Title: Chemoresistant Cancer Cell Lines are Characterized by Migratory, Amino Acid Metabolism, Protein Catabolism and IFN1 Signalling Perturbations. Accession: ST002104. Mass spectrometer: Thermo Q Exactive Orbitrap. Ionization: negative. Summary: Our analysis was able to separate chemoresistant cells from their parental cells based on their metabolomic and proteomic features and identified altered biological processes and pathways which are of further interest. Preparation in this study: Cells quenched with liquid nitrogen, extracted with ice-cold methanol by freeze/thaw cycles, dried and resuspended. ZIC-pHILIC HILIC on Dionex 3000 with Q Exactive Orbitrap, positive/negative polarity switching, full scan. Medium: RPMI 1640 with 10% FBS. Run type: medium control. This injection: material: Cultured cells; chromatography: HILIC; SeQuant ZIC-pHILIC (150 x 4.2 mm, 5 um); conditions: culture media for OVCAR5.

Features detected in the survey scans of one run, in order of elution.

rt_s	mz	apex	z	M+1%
714	167.057	4.1e5	-	-
714	246.964	4.1e5	-	-
715	218.793	7.7e5	-	-
715	312.696	5.0e5	-	-
715	534.448	5.0e5	-	-
715	176.071	4.5e5	-	-
715	91.040	3.7e5	-	-
716	528.456	7.9e5	-	-
716	476.626	6.6e5	-	-
716	293.770	6.4e5	-	-
716	205.866	4.9e5	-	-
717	145.093	5.0e5	-	-
717	492.594	2.8e5	-	-
718	204.838	5.5e5	-	-
718	256.236	4.1e5	-	-
718	219.175	2.9e5	-	-
718	261.780	2.3e5	-	-
719	267.748	2.7e5	-	-
720	145.035	9.9e5	-	-
720	305.728	3.7e5	-	-
720	163.882	2.7e5	-	-
720	301.732	2.4e5	-	-
721	157.050	2.0e5	-	-
721	180.033	1.0e6	-	-
721	516.329	3.0e5	-	-
722	145.026	3.0e5	-	-
723	313.733	3.2e5	-	-
723	187.097	2.6e5	-	-
723	185.105	2.4e5	-	-
724	203.869	3.0e5	-	-
724	159.066	1.9e5	-	-
724	118.076	1.9e5	-	-
725	741.496	6.0e5	-	-
725	149.045	5.8e5	-	-
725	210.991	3.9e5	-	-
725	277.933	3.3e5	-	-
726	302.902	6.4e5	-	-
726	297.766	5.6e5	-	-
726	293.176	5.0e5	-	-
726	175.061	4.9e5	-	-
726	205.812	4.4e5	-	-
726	306.898	3.9e5	-	-
726	197.992	3.8e5	-	-
726	311.868	3.7e5	-	-
726	112.985	3.0e5	-	-
726	206.047	2.6e5	-	-
726	255.132	2.6e5	-	-
726	139.007	2.5e5	-	-
726	395.831	2.4e5	-	-
726	391.834	2.0e5	-	-
727	213.970	2.2e6	-	-
727	122.085	1.3e6	-	-
727	295.073	8.3e5	1	32
727	304.900	8.1e5	-	-
727	199.991	3.2e5	-	-
727	315.863	3.0e5	-	-
727	169.098	2.2e5	-	-
728	371.218	1.8e6	-	-
728	215.967	1.6e6	-	-
728	739.497	1.2e6	-	-
728	677.496	8.4e5	1	43
728	586.206	3.9e5	-	-
728	198.002	3.9e5	-	-
728	393.833	3.0e5	-	-
728	563.560	2.5e5	-	-
728	232.788	2.3e5	-	-
728	284.936	2.0e5	-	-
729	196.004	7.0e5	-	-
729	313.866	6.0e5	-	-
729	217.965	4.7e5	-	-
729	250.036	2.7e5	-	-
729	116.063	2.5e5	-	-
730	195.995	6.2e5	-	-
730	117.069	2.3e5	-	-
730	453.334	2.3e5	-	-
731	587.201	1.4e6	-	-
731	222.804	2.6e5	-	-
731	172.958	2.4e5	-	-
731	297.022	2.1e5	-	-
731	140.072	2.3e5	-	-
732	168.050	3.4e5	-	-
732	161.045	2.3e5	-	-
733	585.203	1.3e6	-	-
733	105.019	9.6e5	-	-
733	321.696	7.8e5	-	-
733	318.724	7.6e5	-	-
733	589.199	5.8e5	1	31
733	323.694	5.7e5	-	-
733	205.852	4.8e5	-	-
733	183.139	4.1e5	-	-
733	203.854	4.0e5	-	-
733	319.698	2.8e5	-	-
733	171.102	2.3e5	-	-
733	490.595	2.2e5	-	-
733	123.898	2.1e5	-	-
734	372.221	3.7e5	-	-
734	325.691	2.9e5	-	-
734	312.696	2.9e5	-	-
734	238.108	2.6e5	-	-
734	526.459	2.1e5	-	-
734	382.702	2.1e5	-	-
734	338.714	2.0e5	-	-
735	432.555	3.1e5	-	-
738	170.997	6.5e5	-	-
738	171.066	3.7e5	-	-
738	249.782	3.5e5	-	-
738	205.816	2.7e5	-	-
739	290.088	6.2e5	-	-
739	196.832	2.6e5	-	-
739	300.039	2.0e5	-	-
740	205.800	2.3e5	-	-
740	433.140	2.2e5	-	-
741	213.952	1.4e6	-	-
741	215.949	3.0e5	-	-
741	154.048	2.4e5	-	-
741	311.850	6.6e5	-	-
741	193.988	5.1e5	-	-
741	208.833	2.8e5	-	-
741	159.066	2.7e5	-	-
742	211.954	1.9e6	-	-
742	313.848	3.1e5	-	-
742	195.986	3.1e5	-	-
743	300.887	7.2e5	-	-
743	391.817	3.8e5	-	-
743	291.041	3.4e5	-	-
743	307.867	3.1e5	-	-
743	168.078	2.6e5	-	-
744	179.056	1.3e6	-	-
744	302.885	7.9e5	-	-
744	276.713	4.2e5	-	-
744	203.868	3.5e5	-	-
744	205.867	3.3e5	-	-
744	195.977	3.1e5	-	-
744	309.852	2.8e5	-	-
744	180.033	2.0e5	-	-
745	305.763	8.3e5	-	-
745	164.038	2.8e5	-	-
745	490.597	2.8e5	-	-
745	222.804	2.1e5	-	-
745	132.030	2.1e5	-	-
746	120.070	9.2e5	-	-
746	389.691	6.0e5	-	-
746	304.883	4.5e5	-	-
746	315.731	2.9e5	-	-
747	193.980	4.4e5	-	-
747	132.863	2.4e5	-	-
748	295.079	5.2e5	-	-
749	145.021	7.5e5	-	-
751	145.023	2.0e6	-	-
751	167.032	1.8e6	-	-
751	292.750	5.8e5	-	-
751	198.864	5.8e5	-	-
752	145.938	2.5e6	-	-
752	597.386	1.8e6	1	52
752	296.745	6.2e5	-	-
753	297.903	1.1e6	-	-
753	229.791	5.0e5	-	-
754	207.051	1.1e6	-	-
754	285.799	8.6e5	-	-
754	426.809	7.6e5	-	-
754	356.138	7.1e5	-	-
755	420.814	2.4e6	-	-
755	208.970	1.8e6	-	-
755	530.454	1.6e6	-	-
755	295.905	1.1e6	-	-
755	511.745	1.0e6	-	-
756	291.108	1.7e6	-	-
756	528.457	1.1e6	-	-
756	278.797	6.8e5	-	-
756	229.033	6.6e5	-	-
756	430.558	5.4e5	-	-
757	343.009	1.1e6	-	-
757	107.934	1.0e6	-	-
757	513.742	8.7e5	-	-
757	337.875	7.2e5	-	-
757	526.458	5.8e5	-	-
757	92.067	5.2e5	-	-
758	332.884	9.6e5	-	-
758	335.072	5.9e5	-	-
758	389.691	5.5e5	-	-
759	532.451	1.3e6	-	-
759	534.449	8.1e5	-	-
760	234.926	9.8e5	-	-
760	346.840	7.9e5	-	-
761	232.928	1.3e6	-	-
761	348.106	6.1e5	-	-
761	123.897	2.2e5	-	-
762	472.630	9.3e5	-	-
763	145.069	2.4e6	-	-
763	199.170	3.9e5	-	-
766	342.119	5.1e5	-	-
767	470.632	4.1e5	-	-
767	167.057	2.6e5	-	-
768	476.625	6.2e5	-	-
768	295.083	5.2e5	-	-
768	393.149	2.1e5	-	-
769	105.019	1.4e6	-	-
769	241.988	6.4e5	-	-
769	280.103	4.5e5	-	-
769	445.043	3.7e5	-	-
